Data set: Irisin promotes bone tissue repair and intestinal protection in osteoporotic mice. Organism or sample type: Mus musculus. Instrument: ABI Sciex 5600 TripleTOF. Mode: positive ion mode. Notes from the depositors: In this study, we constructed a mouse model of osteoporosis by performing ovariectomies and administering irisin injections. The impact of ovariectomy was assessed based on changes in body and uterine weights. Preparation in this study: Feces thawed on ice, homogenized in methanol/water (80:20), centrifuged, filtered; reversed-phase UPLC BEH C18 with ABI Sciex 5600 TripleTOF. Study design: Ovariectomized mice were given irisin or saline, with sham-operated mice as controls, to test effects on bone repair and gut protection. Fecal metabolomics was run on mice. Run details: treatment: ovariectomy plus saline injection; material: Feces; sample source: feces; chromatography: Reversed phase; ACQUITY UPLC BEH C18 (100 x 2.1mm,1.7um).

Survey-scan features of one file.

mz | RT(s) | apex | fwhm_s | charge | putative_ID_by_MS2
140.0343 | 56 | 1.2e7 | 5 | - |
79.0219 | 57 | 3.5e8 | 5 | 1 |
152.0567 | 67 | 9.3e6 | 3 | - |
99.0808 | 68 | 1.0e8 | 9 | 1 |
81.0705 | 68 | 3.6e7 | 62 | 1 |
118.0865 | 69 | 1.6e8 | 6 | - |
113.0348 | 69 | 6.2e7 | 6 | 1 | Uracil, C4H4N2O2 [M+H]+
141.0659 | 69 | 4.0e7 | 3 | - |
280.1393 | 70 | 2.5e8 | 4 | 1 |
160.1334 | 70 | 1.8e8 | 5 | 1 | C8H18NO2+
250.1288 | 70 | 6.3e7 | 5 | 1 | C10H20NO6+
262.1289 | 70 | 5.4e7 | 4 | 1 | C11H20NO6+
112.0508 | 70 | 3.8e7 | 4 | 1 |
136.0619 | 70 | 2.9e7 | 5 | 1 |
204.1233 | 70 | 2.1e7 | 3 | 1 |
173.0923 | 70 | 1.6e7 | 5 | 1 |
176.0919 | 70 | 1.0e7 | 5 | - |
154.0976 | 70 | 9.8e6 | 5 | - |
123.0555 | 70 | 9.5e6 | 6 | - |
442.1921 | 70 | 9.3e6 | 4 | - |
286.1400 | 70 | 9.2e6 | 3 | - |
275.1242 | 70 | 7.7e6 | 4 | - |
189.1236 | 70 | 7.0e6 | 4 | - |
137.0458 | 71 | 7.1e8 | 3 | 1 |
124.0394 | 71 | 5.3e8 | 3 | 1 | C6H6NO2+
150.0585 | 71 | 2.4e8 | 3 | 1 |
192.1598 | 71 | 1.1e8 | 3 | 1 | C9H22NO3+
230.1866 | 71 | 8.0e7 | 3 | 1 |
312.1116 | 71 | 7.4e7 | 3 | 1 |
102.1281 | 71 | 6.3e7 | 3 | 1 |
133.0319 | 71 | 4.6e7 | 3 | - | C5H9O2S+
187.1078 | 71 | 4.0e7 | 3 | 1 |
145.1336 | 71 | 2.7e7 | 3 | 1 |
190.1075 | 71 | 2.6e7 | 3 | 1 | C8H16NO4+
174.1126 | 71 | 2.6e7 | 3 | 1 |
146.1176 | 71 | 2.4e7 | 3 | - | C7H16NO2+
168.1133 | 71 | 2.3e7 | 3 | - | C8H13N3O [M+H]+
245.1135 | 71 | 2.0e7 | 3 | 1 |
217.1186 | 71 | 1.9e7 | 3 | 1 |
156.0656 | 71 | 1.9e7 | 3 | - |
228.0982 | 71 | 1.9e7 | 3 | 1 |
307.1867 | 71 | 1.8e7 | 3 | - |
166.0724 | 71 | 1.6e7 | 3 | - |
170.0813 | 71 | 1.6e7 | 3 | - |
144.1019 | 71 | 1.4e7 | 3 | - |
247.1291 | 71 | 1.3e7 | 3 | 1 |
188.0919 | 71 | 1.3e7 | 4 | - |
104.0532 | 71 | 1.2e7 | 3 | - |
294.1009 | 71 | 1.2e7 | 3 | 1 |
235.1193 | 71 | 1.1e7 | 3 | - |
229.1550 | 71 | 1.0e7 | 25 | 1 | C11H21N2O3+
138.0429 | 71 | 9.9e6 | 3 | - |
186.0762 | 71 | 9.4e6 | 6 | - |
232.1183 | 71 | 8.9e6 | 3 | - |
243.1342 | 71 | 7.8e6 | 3 | - |
349.1608 | 71 | 7.3e6 | 3 | - |
227.1028 | 71 | 6.8e6 | 4 | - |
264.1444 | 71 | 5.3e7 | 3 | 1 |
202.1803 | 71 | 2.7e7 | 3 | 1 | 4-Hydroxy-1-(2-hydroxyethyl)-2,2,6,6-tetramethylpiperidine, C11H23NO2 [M+H]+
246.1340 | 71 | 9.8e6 | 13 | - | C11H20NO5+
153.0407 | 72 | 2.9e8 | 3 | 1 |
215.1393 | 72 | 5.8e7 | 5 | 1 | C10H19N2O3+
125.1074 | 72 | 7.6e6 | 4 | - |
269.1499 | 72 | 7.2e6 | 4 | 1 |
130.0500 | 73 | 1.4e7 | 4 | - |
236.1130 | 73 | 7.0e6 | 4 | - |
344.1344 | 73 | 6.0e7 | 7 | 1 |
184.0606 | 73 | 3.7e7 | 3 | 1 |
213.1236 | 73 | 8.9e6 | 8 | 1 |
326.1239 | 73 | 8.3e6 | 5 | 1 |
227.1392 | 74 | 1.6e7 | 11 | 1 | C11H19N2O3+
112.0396 | 74 | 9.7e6 | 12 | - |
82.5376 | 74 | 7.0e6 | 8 | - |
140.0343 | 75 | 6.1e7 | 11 | 1 | C6H6NO3+
182.0814 | 75 | 3.1e8 | 5 | 1 | C9H12NO3+
132.1021 | 75 | 1.2e8 | 3 | - |
165.0548 | 75 | 5.0e7 | 5 | 1 |
136.0758 | 75 | 3.6e7 | 5 | 1 | C8H10NO+
123.0442 | 75 | 1.3e7 | 5 | 1 |
119.0494 | 75 | 6.8e6 | 5 | - | C8H7O+
86.0970 | 76 | 6.4e7 | 3 | - |
174.1239 | 77 | 1.0e7 | 6 | - |
158.0814 | 78 | 8.7e6 | 5 | - | C7H12NO3+
268.1045 | 79 | 1.6e7 | 5 | 1 |
189.1236 | 79 | 1.0e7 | 5 | 1 | C8H17N2O3+
86.0970 | 81 | 2.6e8 | 5 | - |
101.0237 | 81 | 2.2e7 | 8 | 1 | C4H5O3+
259.1292 | 81 | 1.1e7 | 8 | 1 | C11H19N2O5+
175.1080 | 81 | 8.0e6 | 7 | 1 | C7H15N2O3+
121.0650 | 82 | 7.8e6 | 73 | - | C8H9O+
99.0809 | 83 | 1.0e8 | 16 | - | C6H11O+
240.0870 | 83 | 2.1e7 | 7 | 1 | C11H14NO5+
219.1342 | 83 | 8.3e6 | 6 | - |
284.0993 | 83 | 7.2e6 | 6 | 1 | C10H14N5O5+
86.0971 | 83 | 2.0e8 | 3 | - |
252.1094 | 84 | 1.9e7 | 5 | 1 |
145.0497 | 85 | 2.7e7 | 8 | 1 | C6H9O4+
132.1020 | 86 | 9.6e8 | 9 | 1 | C6H14NO2+
87.1003 | 87 | 1.5e7 | 13 | - |
294.1548 | 88 | 3.3e8 | 17 | 1 |
276.1445 | 88 | 9.1e7 | 16 | 1 |
236.1859 | 89 | 1.6e7 | 6 | 1 |
86.0970 | 89 | 1.9e8 | 4 | - |
456.2079 | 90 | 7.9e6 | 14 | - | C18H34NO12+
140.0819 | 90 | 7.9e6 | 6 | - | C6H10N3O+
127.0503 | 91 | 4.2e7 | 4 | 1 | Thymine, C5H6N2O2 [M+H]+
152.0568 | 92 | 2.0e7 | 6 | 1 |
137.0458 | 93 | 1.2e8 | 3 | - |
218.1390 | 93 | 1.3e7 | 10 | 1 |
99.0808 | 94 | 9.8e7 | 3 | - |
190.1076 | 95 | 1.0e7 | 18 | 1 | C8H16NO4+
138.0492 | 95 | 7.1e6 | 7 | - |
184.0607 | 96 | 1.1e7 | 6 | 1 |
229.1186 | 96 | 1.4e7 | 8 | 1 | C10H17N2O4+
99.0809 | 97 | 9.5e7 | 8 | - |
113.9640 | 98 | 7.9e6 | 68 | - |
153.0409 | 100 | 4.6e7 | 5 | 1 |
434.1896 | 100 | 1.3e7 | 5 | 1 |
310.1767 | 102 | 6.8e6 | 15 | 1 |
145.0498 | 104 | 1.6e7 | 3 | - | C6H9O4+
115.0394 | 105 | 2.3e7 | 3 | - |
245.1501 | 106 | 1.2e7 | 8 | 1 |
188.1285 | 107 | 1.4e7 | 6 | 1 |
217.1551 | 108 | 1.7e7 | 6 | 1 |
101.0602 | 108 | 1.6e7 | 7 | 1 | C5H9O2+
145.0497 | 109 | 6.0e7 | 7 | 1 | C6H9O4+
215.1396 | 109 | 1.5e7 | 10 | 1 | C10H19N2O3+
196.0973 | 109 | 7.8e6 | 6 | 1 |
87.0447 | 110 | 8.1e6 | 7 | - | C4H7O2+
115.0393 | 110 | 1.0e8 | 6 | 1 | C5H7O3+
204.1234 | 111 | 1.3e7 | 7 | 1 | C9H18NO4+
199.1081 | 111 | 9.7e6 | 5 | 1 | C9H15N2O3+
377.1925 | 111 | 8.9e6 | 14 | 1 |
379.2082 | 111 | 7.2e6 | 7 | 1 |
127.0504 | 112 | 2.5e7 | 5 | 1 | Thymine, C5H6N2O2 [M+H]+
280.2124 | 112 | 9.5e6 | 5 | 1 |
162.0552 | 112 | 1.7e7 | 5 | 1 | C9H8NO2+
99.0446 | 113 | 7.1e6 | 12 | - |
310.1289 | 114 | 3.0e7 | 6 | 1 |
328.1397 | 114 | 1.5e8 | 7 | 1 |
278.1602 | 114 | 1.6e7 | 10 | - |
262.1289 | 114 | 1.4e7 | 6 | 1 |
244.1183 | 114 | 7.4e6 | 5 | 1 | C11H18NO5+
166.0864 | 115 | 8.9e8 | 5 | 1 |
120.0810 | 115 | 2.8e8 | 5 | 1 | C8H10N+
103.0546 | 115 | 1.8e7 | 5 | 1 |
131.0493 | 115 | 7.8e6 | 5 | 1 |
260.1496 | 118 | 9.8e6 | 10 | 1 | C12H22NO5+
100.0762 | 118 | 2.2e7 | 5 | 1 |
214.1078 | 118 | 1.8e7 | 5 | 1 | C10H16NO4+
196.0971 | 118 | 9.8e6 | 5 | 1 |
169.0974 | 119 | 2.5e7 | 5 | 1 | C8H13N2O2+
279.1346 | 119 | 2.0e7 | 6 | 1 |
233.1500 | 119 | 1.6e7 | 9 | 1 |
203.0553 | 119 | 9.7e6 | 5 | 1 |
220.1184 | 120 | 4.2e7 | 5 | 1 | pantothenic acid, C9H17NO5 [M+H]+
219.1343 | 120 | 1.3e7 | 7 | 1 | C9H19N2O4+
298.1290 | 120 | 9.0e6 | 8 | 1 | C14H20NO6+
302.1719 | 122 | 1.2e7 | 7 | 1 | C13H24N3O5+
302.1969 | 123 | 4.9e7 | 4 | 1 |
192.1385 | 123 | 7.9e6 | 16 | - |
189.1238 | 124 | 2.7e7 | 8 | 1 | C8H17N2O3+
203.1395 | 124 | 1.2e7 | 5 | 1 | C9H19N2O3+
243.1834 | 125 | 3.6e7 | 5 | 2 |
99.0809 | 126 | 5.1e7 | 68 | - | C6H11O+
308.1975 | 126 | 9.3e6 | 6 | 1 |
232.1548 | 127 | 3.6e7 | 6 | 1 | C11H22NO4+
267.1709 | 129 | 1.4e7 | 4 | 1 |
222.1129 | 129 | 7.3e6 | 6 | 1 |
393.2240 | 129 | 7.0e6 | 16 | 1 |
229.1552 | 131 | 5.3e7 | 9 | 1 |
391.2082 | 131 | 1.8e7 | 13 | 1 | C17H31N2O8+
367.1507 | 131 | 1.7e7 | 6 | 1 | C17H23N2O7+
231.1708 | 132 | 1.9e7 | 6 | 1 | C11H23N2O3+
234.0878 | 132 | 7.7e6 | 4 | 1 | C11H12N3O3+
223.1081 | 134 | 8.7e6 | 5 | 1 | Glycyl-L-phenylalanine, C11H14N2O3 [M+H]+
205.0975 | 135 | 1.1e8 | 5 | 1 | Tryptophan, C11H12N2O2 [M+H]+
188.0708 | 135 | 6.2e7 | 5 | 1 |
293.1913 | 137 | 1.3e7 | 4 | 2 |
137.0091 | 137 | 8.0e6 | 6 | - |
261.1451 | 138 | 1.2e7 | 8 | 1 | gamma-Glutamylleucine, C11H20N2O5 [M+H]+
211.1080 | 138 | 9.9e6 | 5 | 1 | C10H15N2O3+
319.1518 | 139 | 8.1e6 | 3 | 1 |
127.0392 | 141 | 1.1e7 | 8 | 1 | C6H7O3+
305.0773 | 141 | 8.7e6 | 5 | 1 |
129.0548 | 142 | 4.4e7 | 6 | 1 | 4-Hydroxy-2,5-Dimethylfuran-3(2h)-One, C6H8O3 [M+H]+
271.1731 | 144 | 8.6e6 | 4 | 2 |
190.0500 | 145 | 1.7e8 | 6 | 1 |
165.0548 | 146 | 1.8e7 | 4 | 1 |
183.0653 | 146 | 1.1e7 | 4 | 1 | C9H11O4+
144.0809 | 146 | 1.8e7 | 4 | 1 | C10H10N+
344.2281 | 148 | 6.8e6 | 8 | 1 |
114.0916 | 149 | 9.9e6 | 7 | 1 |
316.2120 | 150 | 4.3e7 | 4 | 1 | C16H30NO5+
263.1392 | 151 | 1.4e7 | 14 | 1 |
230.0425 | 151 | 1.3e7 | 5 | 1 |
130.1591 | 151 | 1.1e7 | 5 | 1 |
208.0604 | 152 | 4.6e8 | 6 | 1 | C10H10NO4+
162.0550 | 152 | 1.2e8 | 6 | 1 | C9H8NO2+
300.1990 | 152 | 8.2e6 | 5 | 2 |
